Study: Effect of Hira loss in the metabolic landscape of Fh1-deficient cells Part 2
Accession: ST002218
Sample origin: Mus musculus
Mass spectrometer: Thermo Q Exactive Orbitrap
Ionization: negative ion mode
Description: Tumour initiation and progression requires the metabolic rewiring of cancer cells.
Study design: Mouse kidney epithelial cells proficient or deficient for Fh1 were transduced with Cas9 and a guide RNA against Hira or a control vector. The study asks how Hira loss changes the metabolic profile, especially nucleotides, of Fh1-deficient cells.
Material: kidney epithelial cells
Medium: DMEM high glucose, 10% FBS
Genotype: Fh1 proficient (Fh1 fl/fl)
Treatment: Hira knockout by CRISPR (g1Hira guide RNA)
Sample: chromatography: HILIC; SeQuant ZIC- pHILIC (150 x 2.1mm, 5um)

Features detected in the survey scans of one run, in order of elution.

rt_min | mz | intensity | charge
16.05 | 136.950 | 1.4e5 | -
16.05 | 120.046 | 1.1e5 | -
16.08 | 138.020 | 8.8e5 | -
16.08 | 84.009 | 6.0e5 | -
16.12 | 117.019 | 6.4e5 | -
16.14 | 98.025 | 6.9e5 | -
16.14 | 78.959 | 2.1e5 | -
16.14 | 176.942 | 1.4e5 | -
16.18 | 260.892 | 1.5e5 | -
16.23 | 87.009 | 4.2e5 | 1
16.25 | 73.030 | 7.1e5 | -
16.25 | 192.920 | 1.0e5 | -
16.27 | 84.009 | 6.4e5 | -
16.27 | 78.959 | 1.8e5 | -
16.38 | 85.030 | 4.4e5 | -
16.38 | 78.959 | 2.0e5 | -
16.42 | 109.041 | 1.8e5 | -
16.42 | 106.041 | 1.5e5 | -
16.42 | 83.025 | 1.3e5 | -
16.46 | 158.082 | 8.2e4 | -
16.48 | 116.929 | 8.5e5 | -
16.48 | 142.917 | 1.4e5 | -
16.48 | 250.037 | 8.1e4 | -
16.50 | 98.025 | 6.8e5 | -
16.50 | 140.919 | 1.3e5 | -
16.50 | 219.165 | 9.2e4 | -
16.57 | 84.009 | 6.3e5 | -
16.65 | 73.030 | 7.0e5 | -
16.65 | 84.009 | 6.4e5 | -
16.65 | 168.050 | 9.9e4 | -
16.67 | 90.971 | 2.7e5 | -
16.69 | 87.009 | 4.1e5 | -
16.69 | 156.949 | 8.3e4 | -
16.72 | 89.025 | 9.1e5 | -
16.72 | 80.917 | 1.9e5 | -
16.76 | 219.167 | 8.6e4 | -
16.80 | 116.929 | 7.7e5 | -
16.82 | 98.025 | 7.1e5 | -
16.84 | 73.030 | 7.2e5 | -
16.84 | 84.009 | 6.0e5 | -
16.84 | 96.009 | 3.2e5 | -
16.86 | 87.009 | 4.1e5 | -
16.89 | 100.986 | 4.6e5 | -
16.93 | 84.009 | 5.5e5 | -
16.99 | 239.140 | 3.8e5 | -
17.01 | 116.929 | 7.1e5 | -
17.04 | 84.009 | 5.8e5 | -
17.04 | 307.995 | 7.2e4 | -
17.06 | 164.035 | 1.6e5 | -
17.08 | 73.030 | 6.9e5 | -
17.08 | 140.966 | 9.4e4 | -
17.10 | 100.986 | 4.4e5 | -
17.14 | 143.916 | 2.3e5 | -
17.14 | 99.926 | 7.6e4 | -
17.16 | 121.051 | 8.5e4 | -
17.19 | 85.030 | 4.0e5 | -
17.21 | 116.929 | 6.6e5 | -
17.25 | 100.986 | 5.3e5 | -
17.27 | 74.994 | 9.7e4 | -
17.29 | 89.025 | 8.8e5 | -
17.29 | 78.959 | 1.4e5 | -
17.31 | 85.030 | 4.1e5 | -
17.31 | 87.009 | 3.7e5 | -
17.31 | 219.167 | 8.6e4 | -
17.33 | 73.030 | 7.0e5 | -
17.33 | 156.943 | 1.3e5 | -
17.35 | 116.929 | 6.1e5 | -
17.40 | 85.030 | 3.9e5 | -
17.46 | 206.047 | 1.3e5 | -
17.48 | 120.972 | 1.1e5 | -
17.50 | 73.030 | 7.1e5 | -
17.53 | 84.009 | 5.4e5 | -
17.55 | 94.993 | 5.6e5 | -
17.57 | 78.959 | 1.3e5 | -
17.57 | 106.041 | 9.1e4 | -
17.61 | 200.958 | 8.8e4 | -
17.63 | 180.958 | 1.2e5 | -
17.63 | 222.915 | 8.3e4 | -
17.63 | 312.012 | 7.8e4 | -
17.65 | 158.944 | 2.9e5 | -
17.65 | 246.930 | 1.1e5 | -
17.65 | 300.885 | 8.7e4 | -
17.67 | 224.916 | 3.8e5 | -
17.67 | 264.909 | 2.9e5 | -
17.67 | 330.881 | 2.3e5 | -
17.67 | 124.040 | 9.3e4 | -
17.67 | 328.880 | 8.5e4 | -
17.67 | 377.984 | 7.9e4 | -
17.67 | 304.901 | 7.4e4 | -
17.70 | 116.929 | 6.7e5 | -
17.70 | 436.845 | 2.7e5 | -
17.70 | 370.873 | 2.6e5 | -
17.70 | 146.966 | 1.4e5 | -
17.70 | 458.827 | 7.1e4 | -
17.72 | 89.025 | 9.2e5 | -
17.72 | 85.030 | 4.4e5 | -
17.72 | 91.040 | 3.5e5 | -
17.72 | 93.001 | 2.6e5 | -
17.72 | 376.865 | 1.7e5 | -
17.72 | 564.791 | 1.2e5 | -
17.72 | 670.756 | 1.0e5 | -
17.72 | 449.844 | 1.0e5 | -
17.72 | 555.807 | 8.7e4 | -
17.72 | 101.981 | 8.1e4 | -
17.74 | 73.030 | 7.3e5 | -
17.74 | 129.056 | 4.1e5 | -
17.78 | 112.052 | 3.5e5 | -
17.78 | 105.936 | 9.6e4 | -
17.80 | 129.019 | 1.5e5 | -
17.80 | 146.013 | 1.4e5 | -
17.84 | 186.972 | 4.0e5 | -
17.84 | 122.963 | 2.8e5 | -
17.84 | 895.370 | 1.9e5 | -
17.86 | 449.861 | 8.0e5 | -
17.86 | 237.932 | 7.0e5 | -
17.86 | 162.952 | 5.5e5 | -
17.86 | 96.009 | 4.1e5 | -
17.86 | 100.982 | 3.4e5 | -
17.86 | 352.863 | 3.3e5 | -
17.86 | 188.946 | 3.2e5 | -
17.86 | 231.943 | 3.1e5 | -
17.86 | 146.980 | 3.0e5 | -
17.86 | 199.955 | 2.9e5 | -
17.86 | 379.890 | 2.3e5 | -
17.86 | 390.380 | 2.2e5 | -
17.86 | 182.923 | 1.1e5 | -
17.86 | 163.016 | 9.9e4 | -
17.88 | 696.780 | 8.0e5 | -
17.88 | 168.973 | 5.6e5 | -
17.88 | 180.926 | 4.9e5 | -
17.88 | 123.971 | 4.8e5 | -
17.88 | 145.979 | 4.7e5 | -
17.88 | 124.972 | 4.1e5 | -
17.88 | 833.746 | 4.0e5 | -
17.88 | 574.820 | 3.9e5 | -
17.88 | 211.953 | 3.4e5 | -
17.88 | 122.972 | 3.4e5 | -
17.88 | 363.887 | 3.1e5 | -
17.88 | 166.965 | 2.6e5 | -
17.88 | 162.903 | 2.2e5 | -
17.88 | 392.856 | 1.4e5 | -
17.88 | 228.837 | 1.4e5 | -
17.88 | 101.059 | 1.2e5 | -
17.88 | 99.043 | 1.1e5 | -
17.88 | 100.991 | 1.1e5 | -
17.90 | 526.827 | 8.8e5 | -
17.90 | 84.991 | 7.9e5 | -
17.90 | 495.841 | 6.6e5 | -
17.90 | 297.915 | 6.0e5 | -
17.90 | 400.896 | 5.4e5 | -
17.90 | 588.836 | 5.2e5 | -
17.90 | 739.260 | 4.5e5 | 2
17.90 | 727.781 | 3.7e5 | -
17.90 | 354.926 | 3.4e5 | -
17.90 | 128.981 | 3.4e5 | -
17.90 | 85.986 | 3.4e5 | -
17.90 | 185.976 | 2.5e5 | -
17.90 | 454.353 | 1.5e5 | -
17.90 | 213.971 | 1.3e5 | -
17.90 | 886.726 | 1.3e5 | -
17.90 | 683.439 | 1.2e5 | -
17.90 | 188.868 | 9.4e4 | -
17.90 | 372.894 | 9.2e4 | -
17.90 | 91.996 | 8.9e4 | -
17.92 | 182.989 | 9.1e5 | -
17.92 | 844.723 | 8.9e5 | -
17.92 | 758.753 | 8.9e5 | 1
17.92 | 537.833 | 8.4e5 | -
17.92 | 621.816 | 8.2e5 | -
17.92 | 408.884 | 8.1e5 | -
17.92 | 355.902 | 7.2e5 | -
17.92 | 99.006 | 6.8e5 | -
17.92 | 897.705 | 6.5e5 | -
17.92 | 749.762 | 5.9e5 | -
17.92 | 431.869 | 5.9e5 | -
17.92 | 100.002 | 5.6e5 | -
17.92 | 674.798 | 5.5e5 | -
17.92 | 716.789 | 5.4e5 | -
17.92 | 643.797 | 5.1e5 | -
17.92 | 462.869 | 5.0e5 | -
17.92 | 176.976 | 4.9e5 | -
17.92 | 663.807 | 4.7e5 | -
17.92 | 303.909 | 4.5e5 | -
17.92 | 246.898 | 4.4e5 | -
17.92 | 864.718 | 4.2e5 | -
17.92 | 866.718 | 4.0e5 | -
17.92 | 610.825 | 4.0e5 | -
17.92 | 191.950 | 3.5e5 | -
17.92 | 811.763 | 3.3e5 | -
17.92 | 230.948 | 3.2e5 | -
17.92 | 580.313 | 3.1e5 | -
17.92 | 244.963 | 3.1e5 | -
17.92 | 767.417 | 3.0e5 | -
17.92 | 359.892 | 2.9e5 | -
17.92 | 169.968 | 2.3e5 | -
17.92 | 381.880 | 1.5e5 | -
17.92 | 396.862 | 1.5e5 | -
17.92 | 399.885 | 1.2e5 | -
17.92 | 323.906 | 1.0e5 | -
17.92 | 306.923 | 8.4e4 | -
17.92 | 91.640 | 8.4e4 | -
17.92 | 136.983 | 8.3e4 | -
17.95 | 613.299 | 9.4e5 | -
17.95 | 150.962 | 9.2e5 | -
17.95 | 250.940 | 8.5e5 | -
17.95 | 560.317 | 8.2e5 | 2
17.95 | 877.709 | 8.0e5 | -
17.95 | 295.405 | 8.0e5 | -
17.95 | 666.281 | 6.6e5 | 2
17.95 | 82.974 | 6.5e5 | -
17.95 | 388.888 | 6.0e5 | -
17.95 | 707.771 | 5.9e5 | -
17.95 | 489.854 | 5.6e5 | -
17.95 | 522.864 | 5.4e5 | -
17.95 | 719.263 | 5.2e5 | 2
17.95 | 142.996 | 4.4e5 | -
17.95 | 855.727 | 3.5e5 | -
17.95 | 772.245 | 3.3e5 | 2
17.95 | 383.890 | 3.1e5 | -
17.95 | 694.804 | 3.1e5 | -
17.95 | 420.864 | 2.9e5 | -
17.95 | 515.850 | 2.9e5 | -
17.95 | 315.402 | 2.8e5 | 2
17.95 | 158.944 | 2.5e5 | -
17.95 | 82.973 | 1.7e5 | -
17.95 | 736.797 | 1.4e5 | -
17.95 | 73.728 | 1.4e5 | -
17.95 | 564.791 | 1.3e5 | -
17.95 | 732.094 | 1.3e5 | -
17.95 | 278.928 | 9.6e4 | -
17.97 | 468.856 | 9.3e5 | -
17.97 | 813.736 | 4.3e5 | -
17.97 | 286.891 | 3.6e5 | -
17.97 | 138.999 | 3.5e5 | -
17.97 | 633.296 | 3.4e5 | -
17.97 | 769.772 | 3.4e5 | -
17.97 | 754.083 | 3.3e5 | -
17.97 | 555.826 | 3.2e5 | -
17.97 | 228.898 | 2.7e5 | -
17.97 | 825.229 | 2.6e5 | -
17.97 | 705.797 | 2.3e5 | -
17.97 | 242.947 | 1.4e5 | -
17.97 | 100.958 | 1.0e5 | -
17.97 | 91.639 | 9.7e4 | -
17.99 | 228.922 | 9.1e5 | -
17.99 | 228.920 | 9.0e5 | -
17.99 | 100.982 | 4.5e5 | -
17.99 | 780.761 | 3.8e5 | -
17.99 | 686.278 | 3.7e5 | 2
17.99 | 253.927 | 3.2e5 | -
17.99 | 257.922 | 3.1e5 | -
17.99 | 115.001 | 2.6e5 | -
17.99 | 792.243 | 2.3e5 | -
17.99 | 162.939 | 2.1e5 | -
17.99 | 83.726 | 2.1e5 | -
17.99 | 151.958 | 1.8e5 | -
17.99 | 71.012 | 1.3e5 | -
17.99 | 458.827 | 1.3e5 | -
17.99 | 93.019 | 1.2e5 | -
17.99 | 229.027 | 1.2e5 | -
17.99 | 100.975 | 1.1e5 | -
17.99 | 376.866 | 1.1e5 | -
18.01 | 122.963 | 3.4e5 | -
18.01 | 162.981 | 2.8e5 | -
18.01 | 100.220 | 1.9e5 | -
18.01 | 100.996 | 1.2e5 | -
18.01 | 165.973 | 1.2e5 | -
18.01 | 99.009 | 1.0e5 | -
18.03 | 100.989 | 3.8e5 | -
18.03 | 187.955 | 2.4e5 | -
18.03 | 293.920 | 2.3e5 | -
18.03 | 436.845 | 2.3e5 | -
18.03 | 860.048 | 2.1e5 | -
18.03 | 271.946 | 1.8e5 | -
18.03 | 124.983 | 1.6e5 | -
18.03 | 188.967 | 1.5e5 | -
18.05 | 640.781 | 2.7e5 | -
18.05 | 208.954 | 1.8e5 | -
18.05 | 163.994 | 1.7e5 | -
18.05 | 71.983 | 1.4e5 | -
18.07 | 461.838 | 1.8e5 | -
18.07 | 74.962 | 1.1e5 | -
18.09 | 562.800 | 9.1e5 | -
18.09 | 500.825 | 8.3e5 | -
18.09 | 734.735 | 5.7e5 | -
18.09 | 840.700 | 4.4e5 | -
18.09 | 620.785 | 3.1e5 | -
18.09 | 359.871 | 2.3e5 | -
18.09 | 392.881 | 1.8e5 | -
18.09 | 312.894 | 1.3e5 | -
18.11 | 72.970 | 9.1e5 | -
18.11 | 394.860 | 6.3e5 | -
18.11 | 372.879 | 5.0e5 | -
18.11 | 644.746 | 4.4e5 | -
18.11 | 352.868 | 3.9e5 | -
18.11 | 363.861 | 3.3e5 | -
18.11 | 328.888 | 3.0e5 | -
18.11 | 750.711 | 2.2e5 | -
18.11 | 293.899 | 2.2e5 | -
18.11 | 432.873 | 1.6e5 | -
18.14 | 472.809 | 9.3e5 | -
18.14 | 538.780 | 8.8e5 | -
18.14 | 516.798 | 5.6e5 | -
18.14 | 284.899 | 3.8e5 | -
18.14 | 578.773 | 3.7e5 | -
18.14 | 424.830 | 3.4e5 | -
18.14 | 272.901 | 2.8e5 | -
18.14 | 472.834 | 1.6e5 | -
18.14 | 474.808 | 1.4e5 | -
18.14 | 378.865 | 1.2e5 | -
18.14 | 206.047 | 1.0e5 | -
18.16 | 84.009 | 6.7e5 | -
18.16 | 388.853 | 5.9e5 | -
18.16 | 161.957 | 5.8e5 | -
18.16 | 222.924 | 5.8e5 | -
18.16 | 488.783 | 5.3e5 | -
18.16 | 532.773 | 5.2e5 | -
18.16 | 554.754 | 5.1e5 | -
18.16 | 266.914 | 4.8e5 | -
18.16 | 410.835 | 4.4e5 | -
18.16 | 286.917 | 3.2e5 | -
18.16 | 660.719 | 2.7e5 | -
18.16 | 594.748 | 2.6e5 | -
18.16 | 220.945 | 2.5e5 | -
18.16 | 206.929 | 2.1e5 | -
18.16 | 344.862 | 1.8e5 | -
18.16 | 375.845 | 1.7e5 | -
18.16 | 610.721 | 1.5e5 | -
18.16 | 253.906 | 1.5e5 | -
18.16 | 342.883 | 1.1e5 | -
18.16 | 184.947 | 7.2e4 | -
18.18 | 156.952 | 8.2e5 | -
18.18 | 426.808 | 5.9e5 | -
18.18 | 504.757 | 4.4e5 | -
18.18 | 180.952 | 4.2e5 | -
18.18 | 570.729 | 3.9e5 | -
18.18 | 187.934 | 3.5e5 | -
18.18 | 450.788 | 3.3e5 | -
18.18 | 306.868 | 3.1e5 | -
18.18 | 302.891 | 2.5e5 | -
18.18 | 269.880 | 2.4e5 | -
18.18 | 202.940 | 2.3e5 | -
18.18 | 309.873 | 1.9e5 | -
18.18 | 288.875 | 1.8e5 | -
18.18 | 572.727 | 1.6e5 | -
18.18 | 198.963 | 1.5e5 | -
18.18 | 692.667 | 1.5e5 | -
18.18 | 550.745 | 1.4e5 | -
18.18 | 240.890 | 1.2e5 | -
18.18 | 654.711 | 1.1e5 | -
18.18 | 115.004 | 1.0e5 | -
18.20 | 404.826 | 9.2e5 | -
18.20 | 548.747 | 4.9e5 | -
18.20 | 244.932 | 3.6e5 | -
18.20 | 466.762 | 3.5e5 | -
18.20 | 586.703 | 3.1e5 | -
18.20 | 488.808 | 2.2e5 | -
18.20 | 520.732 | 2.1e5 | -
18.20 | 406.824 | 2.1e5 | -
18.20 | 166.936 | 2.0e5 | -
18.20 | 360.837 | 1.7e5 | -
18.20 | 222.903 | 1.4e5 | -
18.20 | 284.886 | 1.3e5 | -
18.20 | 428.806 | 1.3e5 | -
18.20 | 588.701 | 1.2e5 | -
18.20 | 174.918 | 1.2e5 | -
18.20 | 224.884 | 1.1e5 | -
18.20 | 280.850 | 1.0e5 | -
18.20 | 358.857 | 1.0e5 | -
18.20 | 522.728 | 8.7e4 | -
18.20 | 648.703 | 8.7e4 | -
18.20 | 708.641 | 8.4e4 | -
18.20 | 626.721 | 7.9e4 | -
18.22 | 442.782 | 7.2e5 | -
18.22 | 97.984 | 4.9e5 | -
18.22 | 564.721 | 4.1e5 | -
18.22 | 400.790 | 3.4e5 | -
18.22 | 422.798 | 3.2e5 | -
18.22 | 504.783 | 3.2e5 | -
18.22 | 482.736 | 3.0e5 | -
18.22 | 602.677 | 2.9e5 | -
18.22 | 542.739 | 2.6e5 | -
18.22 | 196.926 | 2.1e5 | -
18.22 | 444.780 | 2.0e5 | -
18.22 | 183.965 | 2.0e5 | -
18.22 | 526.764 | 1.7e5 | -
18.22 | 566.719 | 1.7e5 | -
18.22 | 114.980 | 1.6e5 | -
18.22 | 416.765 | 1.6e5 | -
18.22 | 460.754 | 1.5e5 | -
18.22 | 182.910 | 1.4e5 | -
18.22 | 123.981 | 1.3e5 | -
18.22 | 158.970 | 1.2e5 | -
18.22 | 318.865 | 1.2e5 | -
18.22 | 137.996 | 1.2e5 | -
18.22 | 130.975 | 9.9e4 | -
18.22 | 341.821 | 9.3e4 | -
18.22 | 179.930 | 7.6e4 | -
18.22 | 301.828 | 7.2e4 | -
18.24 | 480.738 | 9.1e5 | -
